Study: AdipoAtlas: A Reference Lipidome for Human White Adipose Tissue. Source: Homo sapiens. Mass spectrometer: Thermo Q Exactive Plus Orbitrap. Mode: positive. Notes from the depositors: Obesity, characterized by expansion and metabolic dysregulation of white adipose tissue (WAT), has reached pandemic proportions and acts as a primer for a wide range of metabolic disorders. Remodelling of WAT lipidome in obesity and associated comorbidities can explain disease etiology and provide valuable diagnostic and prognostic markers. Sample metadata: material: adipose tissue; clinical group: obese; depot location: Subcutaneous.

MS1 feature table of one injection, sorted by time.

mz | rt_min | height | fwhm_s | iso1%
766.537 | 16.78 | 1.8e6 | 12 | 58
398.762 | 16.78 | 6.0e5 | 13 | -
160.023 | 16.79 | 5.8e5 | 4 | -
1463.150 | 16.79 | 5.8e5 | 8 | -
159.030 | 16.79 | 9.2e5 | 21 | -
215.096 | 16.79 | 5.1e5 | 11 | -
759.608 | 16.81 | 1.2e6 | 3 | -
758.625 | 16.81 | 7.6e5 | 10 | 53
214.085 | 16.82 | 1.4e6 | 13 | -
769.560 | 16.82 | 8.8e5 | 7 | 80
141.000 | 16.83 | 4.2e6 | 3 | -
102.092 | 16.84 | 2.4e6 | 3 | -
797.527 | 16.84 | 9.7e5 | 22 | -
816.589 | 16.85 | 1.7e6 | 15 | 52
1159.331 | 16.85 | 8.6e5 | 11 | 99
784.622 | 16.85 | 6.1e5 | 12 | -
777.542 | 16.85 | 5.4e5 | 3 | -
781.052 | 16.85 | 2.6e6 | 15 | 25
758.540 | 16.85 | 1.1e6 | 3 | -
794.060 | 16.85 | 1.0e6 | 10 | -
727.572 | 16.86 | 1.8e6 | 15 | -
1160.334 | 16.87 | 8.1e5 | 13 | -
146.980 | 16.90 | 3.0e6 | 3 | -
214.084 | 16.90 | 1.5e6 | 10 | -
794.562 | 16.90 | 6.3e5 | 11 | 34
118.065 | 16.91 | 2.0e6 | 6 | -
159.011 | 16.91 | 1.8e6 | 36 | -
160.023 | 16.91 | 7.2e5 | 13 | -
848.538 | 16.92 | 3.8e6 | 10 | 49
796.524 | 16.92 | 2.0e6 | 20 | -
793.558 | 16.92 | 1.0e6 | 12 | -
728.575 | 16.92 | 8.4e5 | 12 | -
874.554 | 16.92 | 7.2e5 | 27 | -
149.023 | 16.93 | 1.8e6 | 31 | -
214.095 | 16.94 | 1.3e6 | 44 | -
146.980 | 16.96 | 3.0e6 | 3 | -
141.000 | 16.98 | 4.5e6 | 12 | -
716.522 | 16.98 | 1.5e6 | 11 | 42
214.094 | 16.98 | 1.1e6 | 7 | -
177.055 | 16.99 | 1.8e6 | 4 | -
214.084 | 16.99 | 1.3e6 | 13 | -
535.433 | 16.99 | 1.1e6 | 7 | 30
214.085 | 17.00 | 1.3e6 | 7 | -
146.980 | 17.01 | 3.2e6 | 7 | -
495.440 | 17.01 | 2.0e6 | 11 | 36
102.092 | 17.02 | 3.1e6 | 13 | -
748.527 | 17.02 | 2.4e6 | 9 | -
561.449 | 17.02 | 1.9e6 | 9 | 40
843.582 | 17.02 | 1.7e6 | 19 | -
530.478 | 17.02 | 1.5e6 | 11 | 43
778.072 | 17.02 | 9.8e5 | 5 | 105
739.572 | 17.02 | 9.4e5 | 10 | -
285.242 | 17.02 | 5.0e5 | 15 | -
774.542 | 17.03 | 7.4e5 | 10 | -
742.537 | 17.04 | 1.3e6 | 15 | 54
685.435 | 17.04 | 1.9e6 | 13 | -
177.055 | 17.04 | 1.7e6 | 13 | -
749.530 | 17.04 | 1.3e6 | 10 | -
710.518 | 17.04 | 4.9e5 | 10 | -
214.095 | 17.07 | 1.3e6 | 8 | -
844.585 | 17.07 | 7.4e5 | 19 | 32
521.456 | 17.08 | 4.4e6 | 15 | 29
776.097 | 17.08 | 7.3e5 | 14 | -
753.645 | 17.08 | 6.4e5 | 8 | -
686.438 | 17.09 | 8.5e5 | 12 | -
708.511 | 17.10 | 3.0e6 | 11 | 46
1343.930 | 17.10 | 1.0e6 | 5 | -
188.401 | 17.10 | 5.7e5 | 12 | -
102.092 | 17.11 | 3.6e6 | 10 | -
753.648 | 17.11 | 1.2e6 | 11 | -
722.560 | 17.11 | 1.1e6 | 12 | 25
753.659 | 17.11 | 5.2e5 | 11 | 47
777.601 | 17.12 | 1.2e6 | 18 | 25
682.486 | 17.13 | 1.5e6 | 8 | -
1342.927 | 17.13 | 8.8e5 | 8 | -
632.524 | 17.13 | 6.7e5 | 9 | 46
118.065 | 17.14 | 1.9e6 | 6 | -
757.624 | 17.14 | 7.3e5 | 9 | -
751.600 | 17.14 | 5.7e5 | 9 | -
768.550 | 17.14 | 5.6e5 | 8 | -
522.524 | 17.15 | 2.5e6 | 9 | 39
718.564 | 17.15 | 1.4e6 | 12 | -
125.000 | 17.15 | 8.0e5 | 7 | -
770.585 | 17.15 | 6.8e5 | 10 | -
782.075 | 17.16 | 7.3e5 | 13 | 63
311.258 | 17.17 | 6.8e5 | 13 | -
141.000 | 17.18 | 4.2e6 | 4 | -
146.980 | 17.18 | 2.7e6 | 8 | -
214.084 | 17.18 | 1.2e6 | 9 | -
214.095 | 17.19 | 1.2e6 | 7 | -
806.566 | 17.21 | 5.1e6 | 35 | 45
814.571 | 17.21 | 3.0e6 | 17 | -
818.605 | 17.21 | 2.2e6 | 26 | 59
547.472 | 17.21 | 2.1e6 | 19 | -
774.589 | 17.21 | 1.1e6 | 17 | -
856.543 | 17.21 | 9.1e5 | 12 | -
548.540 | 17.21 | 7.9e5 | 8 | -
768.551 | 17.21 | 7.5e5 | 12 | 62
191.641 | 17.21 | 5.5e5 | 12 | -
804.529 | 17.22 | 1.3e6 | 13 | 50
738.541 | 17.22 | 8.4e5 | 19 | 60
743.605 | 17.22 | 6.9e5 | 15 | 41
822.600 | 17.22 | 5.0e5 | 13 | -
159.011 | 17.23 | 1.9e6 | 18 | -
141.000 | 17.24 | 4.3e6 | 4 | -
118.065 | 17.24 | 2.0e6 | 10 | -
815.575 | 17.28 | 1.6e6 | 15 | -
857.546 | 17.28 | 5.2e5 | 11 | -
796.584 | 17.29 | 3.1e6 | 13 | -
744.590 | 17.29 | 5.4e5 | 3 | -
141.000 | 17.30 | 4.6e6 | 6 | -
214.084 | 17.30 | 1.8e6 | 7 | -
711.566 | 17.30 | 5.5e5 | 11 | 44
215.096 | 17.30 | 5.2e5 | 3 | -
588.468 | 17.30 | 1.2e6 | 10 | -
548.475 | 17.30 | 8.0e5 | 19 | -
584.516 | 17.30 | 6.2e5 | 15 | -
146.980 | 17.32 | 3.2e6 | 4 | -
114.092 | 17.32 | 1.3e6 | 19 | -
177.055 | 17.34 | 1.8e6 | 12 | -
587.464 | 17.35 | 3.0e6 | 11 | -
797.588 | 17.35 | 1.7e6 | 13 | -
103.956 | 17.35 | 9.9e5 | 2 | -
603.438 | 17.35 | 5.8e5 | 8 | -
751.546 | 17.37 | 5.6e6 | 10 | 27
102.092 | 17.37 | 3.2e6 | 9 | -
692.559 | 17.37 | 1.9e6 | 14 | 50
747.512 | 17.37 | 1.7e6 | 10 | -
214.085 | 17.37 | 1.4e6 | 10 | -
658.540 | 17.37 | 9.9e5 | 9 | 43
773.528 | 17.37 | 6.2e5 | 12 | -
146.980 | 17.39 | 3.1e6 | 5 | -
149.023 | 17.39 | 1.8e6 | 9 | -
746.509 | 17.40 | 3.2e6 | 11 | -
573.487 | 17.40 | 1.5e6 | 11 | 46
223.096 | 17.40 | 1.0e6 | 27 | -
719.578 | 17.41 | 1.6e6 | 21 | 31
772.525 | 17.41 | 1.3e6 | 13 | -
141.000 | 17.42 | 5.0e6 | 4 | -
118.065 | 17.42 | 2.2e6 | 11 | -
159.030 | 17.42 | 9.9e5 | 7 | -
609.528 | 17.43 | 3.3e6 | 12 | 22
146.980 | 17.44 | 2.9e6 | 3 | -
196.170 | 17.44 | 5.2e5 | 107 | -
614.483 | 17.45 | 1.2e6 | 16 | -
776.559 | 17.45 | 5.7e5 | 12 | 79
718.574 | 17.46 | 3.5e6 | 21 | -
817.591 | 17.46 | 1.6e6 | 15 | -
214.095 | 17.48 | 1.4e6 | 25 | -
539.523 | 17.49 | 3.6e6 | 11 | -
520.509 | 17.49 | 4.1e6 | 10 | 38
816.587 | 17.49 | 2.7e6 | 19 | -
215.089 | 17.49 | 1.6e6 | 7 | -
214.084 | 17.49 | 1.5e6 | 12 | -
146.980 | 17.52 | 3.4e6 | 9 | -
780.530 | 17.52 | 9.6e5 | 14 | 44
832.543 | 17.52 | 8.4e5 | 14 | 47
858.559 | 17.52 | 5.0e5 | 13 | -
560.501 | 17.53 | 5.6e6 | 9 | 38
613.480 | 17.53 | 2.8e6 | 16 | -
177.055 | 17.53 | 1.9e6 | 7 | -
820.621 | 17.53 | 1.7e6 | 16 | 51
832.581 | 17.53 | 1.2e6 | 13 | -
540.526 | 17.53 | 8.2e5 | 11 | -
576.475 | 17.53 | 7.8e5 | 8 | 40
1098.013 | 17.53 | 7.1e5 | 6 | 80
629.454 | 17.53 | 5.9e5 | 17 | -
141.000 | 17.55 | 4.8e6 | 13 | -
214.084 | 17.55 | 1.6e6 | 16 | -
103.956 | 17.55 | 1.2e6 | 11 | -
833.585 | 17.56 | 6.5e5 | 13 | -
794.567 | 17.56 | 1.0e6 | 16 | -
159.011 | 17.57 | 1.9e6 | 24 | -
114.092 | 17.57 | 1.3e6 | 22 | -
102.092 | 17.58 | 2.4e6 | 2 | -
177.055 | 17.58 | 1.9e6 | 4 | -
184.073 | 17.58 | 1.8e6 | 5 | -
226.951 | 17.62 | 5.4e5 | 11 | -
700.527 | 17.63 | 4.2e6 | 11 | -
722.509 | 17.63 | 7.6e5 | 8 | -
639.496 | 17.64 | 2.2e6 | 6 | 47
1158.034 | 17.64 | 9.0e5 | 6 | -
586.517 | 17.64 | 5.1e5 | 7 | -
606.486 | 17.65 | 9.6e5 | 7 | 36
634.540 | 17.67 | 5.2e6 | 17 | -
856.582 | 17.67 | 1.8e6 | 7 | 53
701.530 | 17.67 | 1.7e6 | 12 | 25
726.543 | 17.67 | 1.5e6 | 11 | -
564.535 | 17.67 | 9.2e5 | 9 | -
544.303 | 17.67 | 8.6e5 | 13 | 36
1159.037 | 17.67 | 7.4e5 | 5 | 31
592.518 | 17.67 | 5.3e5 | 7 | -
780.589 | 17.68 | 3.8e6 | 26 | 46
102.092 | 17.68 | 3.5e6 | 7 | -
149.023 | 17.69 | 1.9e6 | 17 | -
199.189 | 17.69 | 1.7e6 | 28 | -
755.594 | 17.69 | 5.5e5 | 8 | -
753.587 | 17.70 | 3.9e6 | 11 | -
141.000 | 17.71 | 4.9e6 | 7 | -
118.065 | 17.71 | 2.1e6 | 10 | -
159.030 | 17.71 | 1.0e6 | 25 | -
215.096 | 17.71 | 5.2e5 | 10 | -
635.544 | 17.73 | 2.4e6 | 17 | -
754.591 | 17.73 | 1.8e6 | 10 | -
851.557 | 17.73 | 7.8e5 | 6 | 30
734.534 | 17.73 | 5.1e5 | 4 | -
770.060 | 17.75 | 7.1e5 | 7 | -
636.546 | 17.75 | 5.0e5 | 16 | -
738.542 | 17.76 | 1.1e6 | 8 | -
756.551 | 17.77 | 4.1e6 | 21 | -
769.558 | 17.77 | 9.5e5 | 6 | -
734.603 | 17.77 | 7.5e5 | 4 | -
570.509 | 17.77 | 7.1e5 | 11 | -
141.000 | 17.78 | 4.3e6 | 3 | -
734.614 | 17.80 | 1.4e6 | 12 | -
760.641 | 17.81 | 8.6e5 | 10 | -
118.065 | 17.81 | 2.0e6 | 13 | -
159.011 | 17.81 | 1.8e6 | 10 | -
102.092 | 17.82 | 2.5e6 | 8 | -
783.636 | 17.82 | 1.8e6 | 13 | 51
704.558 | 17.82 | 1.7e6 | 13 | 49
684.203 | 17.82 | 1.2e6 | 11 | 64
798.600 | 17.82 | 9.8e5 | 32 | 58
573.487 | 17.82 | 5.7e5 | 10 | -
1149.848 | 17.82 | 5.3e5 | 10 | -
608.524 | 17.83 | 4.5e6 | 12 | -
757.554 | 17.83 | 1.8e6 | 21 | -
190.144 | 17.83 | 1.6e6 | 7 | 12
125.000 | 17.83 | 1.4e6 | 12 | -
798.540 | 17.83 | 1.1e6 | 26 | -
114.092 | 17.83 | 1.1e6 | 15 | -
730.573 | 17.83 | 1.0e6 | 15 | -
772.077 | 17.83 | 9.4e5 | 10 | -
792.552 | 17.83 | 7.8e5 | 8 | 47
190.395 | 17.83 | 6.8e5 | 13 | -
523.472 | 17.83 | 6.3e5 | 8 | -
786.637 | 17.83 | 6.0e5 | 6 | -
591.498 | 17.83 | 5.7e5 | 7 | -
1163.358 | 17.84 | 5.6e5 | 8 | -
214.085 | 17.85 | 1.2e6 | 14 | -
399.769 | 17.85 | 5.9e5 | 12 | -
141.000 | 17.86 | 4.1e6 | 4 | -
760.613 | 17.87 | 2.6e6 | 9 | 38
190.144 | 17.87 | 1.6e6 | 7 | -
1162.354 | 17.87 | 7.1e5 | 5 | 109
760.508 | 17.87 | 5.7e5 | 3 | -
1150.350 | 17.87 | 5.1e5 | 9 | -
760.651 | 17.88 | 5.1e5 | 5 | -
144.982 | 17.89 | 3.7e6 | 2 | -
102.092 | 17.89 | 2.7e6 | 4 | -
783.068 | 17.89 | 1.4e6 | 23 | 26
558.509 | 17.89 | 7.1e5 | 14 | -
809.652 | 17.90 | 1.5e6 | 25 | -
727.546 | 17.90 | 9.8e5 | 10 | -
771.575 | 17.92 | 7.5e5 | 10 | -
550.628 | 17.92 | 6.9e5 | 12 | -
159.011 | 17.94 | 1.9e6 | 11 | -
141.000 | 17.95 | 4.6e6 | 5 | -
813.609 | 17.95 | 3.5e6 | 12 | 13
726.543 | 17.95 | 2.1e6 | 12 | -
810.653 | 17.95 | 1.2e6 | 22 | 35
215.096 | 17.97 | 4.9e5 | 11 | -
118.065 | 17.98 | 1.9e6 | 12 | -
214.084 | 17.98 | 1.3e6 | 9 | -
159.030 | 17.98 | 1.1e6 | 14 | -
146.980 | 17.99 | 2.4e6 | 9 | -
1187.865 | 18.00 | 5.3e5 | 6 | -
747.573 | 18.00 | 5.9e5 | 11 | -
752.559 | 18.00 | 5.6e5 | 10 | 67
796.621 | 18.01 | 2.6e6 | 14 | 48
596.524 | 18.01 | 1.0e6 | 11 | 42
660.557 | 18.01 | 6.2e5 | 15 | -
720.544 | 18.01 | 5.0e5 | 9 | -
744.553 | 18.02 | 2.0e6 | 12 | 56
540.535 | 18.02 | 6.3e5 | 11 | 44
141.000 | 18.03 | 4.3e6 | 5 | -
834.586 | 18.03 | 1.0e6 | 10 | -
807.574 | 18.03 | 9.7e5 | 12 | 106
850.553 | 18.04 | 1.4e6 | 14 | -
761.623 | 18.04 | 5.6e5 | 3 | -
799.544 | 18.05 | 5.7e5 | 27 | -
718.538 | 18.06 | 4.1e6 | 11 | 41
658.540 | 18.06 | 2.7e6 | 9 | 42
706.574 | 18.06 | 6.5e5 | 13 | 52
102.092 | 18.07 | 3.5e6 | 10 | -
146.980 | 18.07 | 2.6e6 | 2 | -
838.622 | 18.07 | 1.0e6 | 12 | -
814.623 | 18.07 | 9.0e5 | 12 | -
900.569 | 18.07 | 7.7e5 | 12 | -
851.557 | 18.07 | 7.0e5 | 12 | 36
848.555 | 18.07 | 5.9e5 | 9 | 65
684.555 | 18.07 | 5.4e5 | 10 | 54
144.982 | 18.07 | 5.8e6 | 6 | -
833.585 | 18.07 | 3.7e6 | 12 | -
746.570 | 18.07 | 9.8e5 | 12 | -
779.603 | 18.07 | 8.3e5 | 18 | -
813.619 | 18.09 | 2.8e6 | 12 | -
149.023 | 18.09 | 1.8e6 | 26 | -
214.085 | 18.09 | 1.4e6 | 14 | -
769.556 | 18.10 | 4.8e6 | 12 | -
738.542 | 18.10 | 1.1e6 | 10 | 43
146.980 | 18.11 | 2.7e6 | 3 | -
214.095 | 18.11 | 1.6e6 | 33 | -
796.076 | 18.11 | 8.3e5 | 17 | -
160.023 | 18.13 | 7.5e5 | 6 | -
141.000 | 18.13 | 4.8e6 | 5 | -
791.538 | 18.13 | 5.0e5 | 10 | -
770.559 | 18.15 | 1.3e6 | 11 | -
146.980 | 18.16 | 2.7e6 | 3 | -
790.535 | 18.16 | 1.2e6 | 10 | -
794.568 | 18.16 | 5.1e5 | 15 | -
756.589 | 18.17 | 1.8e6 | 16 | -
795.574 | 18.17 | 1.2e6 | 12 | -
782.605 | 18.17 | 1.1e6 | 14 | -
745.621 | 18.17 | 6.8e5 | 12 | 57
820.582 | 18.17 | 6.4e5 | 11 | 98
214.085 | 18.18 | 1.1e6 | 6 | -
786.569 | 18.18 | 5.8e5 | 5 | -
1201.881 | 18.18 | 5.0e5 | 7 | -
141.000 | 18.19 | 4.5e6 | 4 | -
149.023 | 18.19 | 1.8e6 | 4 | -
748.585 | 18.20 | 4.1e6 | 18 | 56
757.594 | 18.20 | 9.9e5 | 16 | -
196.648 | 18.20 | 6.8e5 | 14 | -
783.608 | 18.20 | 5.0e5 | 14 | -
118.065 | 18.21 | 2.1e6 | 5 | -
102.092 | 18.23 | 3.5e6 | 59 | -
177.055 | 18.23 | 2.0e6 | 40 | -
214.095 | 18.23 | 1.5e6 | 38 | -
818.605 | 18.23 | 1.3e6 | 18 | 62
159.030 | 18.23 | 9.5e5 | 6 | -
445.636 | 18.24 | 5.1e5 | 22 | -
141.000 | 18.25 | 4.9e6 | 8 | -
809.083 | 18.25 | 2.4e6 | 12 | -
214.084 | 18.25 | 1.5e6 | 4 | -
797.592 | 18.26 | 5.3e5 | 9 | -
876.569 | 18.27 | 3.6e6 | 13 | 54
824.555 | 18.27 | 1.8e6 | 13 | 49
786.569 | 18.27 | 5.5e5 | 3 | -
149.023 | 18.29 | 2.1e6 | 7 | -
744.553 | 18.32 | 3.9e6 | 11 | 49
733.621 | 18.32 | 3.3e6 | 14 | 47
146.980 | 18.32 | 3.0e6 | 6 | -
184.073 | 18.32 | 2.0e6 | 5 | 6
786.639 | 18.32 | 1.0e6 | 8 | -
774.541 | 18.32 | 5.0e5 | 8 | 49
752.558 | 18.32 | 3.2e6 | 12 | 43
755.603 | 18.32 | 7.0e5 | 12 | 48
118.065 | 18.33 | 2.1e6 | 6 | -
160.023 | 18.33 | 6.9e5 | 6 | -
146.980 | 18.34 | 2.9e6 | 3 | -
579.438 | 18.35 | 9.8e5 | 10 | 41
214.084 | 18.36 | 1.8e6 | 15 | -
525.479 | 18.36 | 9.3e5 | 7 | 23
766.535 | 18.36 | 5.7e5 | 12 | -
146.980 | 18.37 | 2.9e6 | 3 | -
114.092 | 18.37 | 1.4e6 | 22 | -
1129.955 | 18.37 | 9.4e5 | 7 | -
605.454 | 18.40 | 3.4e6 | 12 | 44
285.242 | 18.40 | 3.3e6 | 9 | 21
634.540 | 18.40 | 3.0e6 | 9 | 42
524.540 | 18.40 | 2.4e6 | 8 | 30
639.496 | 18.40 | 2.1e6 | 9 | 45
776.558 | 18.40 | 1.6e6 | 10 | 46
1155.971 | 18.40 | 1.2e6 | 10 | -
541.483 | 18.40 | 9.3e5 | 10 | 33
1130.959 | 18.40 | 8.3e5 | 7 | -
624.236 | 18.40 | 5.1e5 | 10 | -
313.273 | 18.41 | 5.1e6 | 10 | -
586.531 | 18.41 | 4.2e6 | 9 | 13
665.511 | 18.41 | 4.0e6 | 10 | 51
567.498 | 18.41 | 2.6e6 | 11 | -
339.289 | 18.41 | 2.4e6 | 12 | -
184.073 | 18.41 | 1.5e6 | 6 | -
797.625 | 18.41 | 1.2e6 | 11 | -
822.637 | 18.41 | 9.1e5 | 12 | -
643.529 | 18.41 | 6.6e5 | 9 | 41
681.485 | 18.41 | 6.1e5 | 10 | -
657.467 | 18.41 | 5.3e5 | 11 | 55
159.011 | 18.42 | 2.1e6 | 26 | -
118.065 | 18.43 | 2.1e6 | 3 | -
612.556 | 18.44 | 2.1e6 | 10 | 49
686.571 | 18.44 | 1.3e6 | 10 | 41
1156.974 | 18.44 | 8.6e5 | 10 | 53
691.527 | 18.44 | 7.2e5 | 11 | -
340.292 | 18.44 | 6.7e5 | 11 | -
177.055 | 18.45 | 2.2e6 | 21 | -
568.502 | 18.45 | 9.6e5 | 11 | -
1182.990 | 18.45 | 6.8e5 | 10 | -
838.632 | 18.45 | 6.8e5 | 17 | 61
114.092 | 18.45 | 1.4e6 | 3 | -
312.261 | 18.45 | 9.6e5 | 9 | -
149.023 | 18.46 | 2.1e6 | 9 | -
160.023 | 18.46 | 8.1e5 | 16 | -
576.571 | 18.46 | 5.3e5 | 10 | 47
1181.987 | 18.47 | 8.9e5 | 11 | -
146.980 | 18.48 | 3.1e6 | 7 | -
311.258 | 18.49 | 4.5e6 | 10 | -
159.030 | 18.49 | 1.2e6 | 8 | -
114.092 | 18.50 | 1.6e6 | 8 | 7
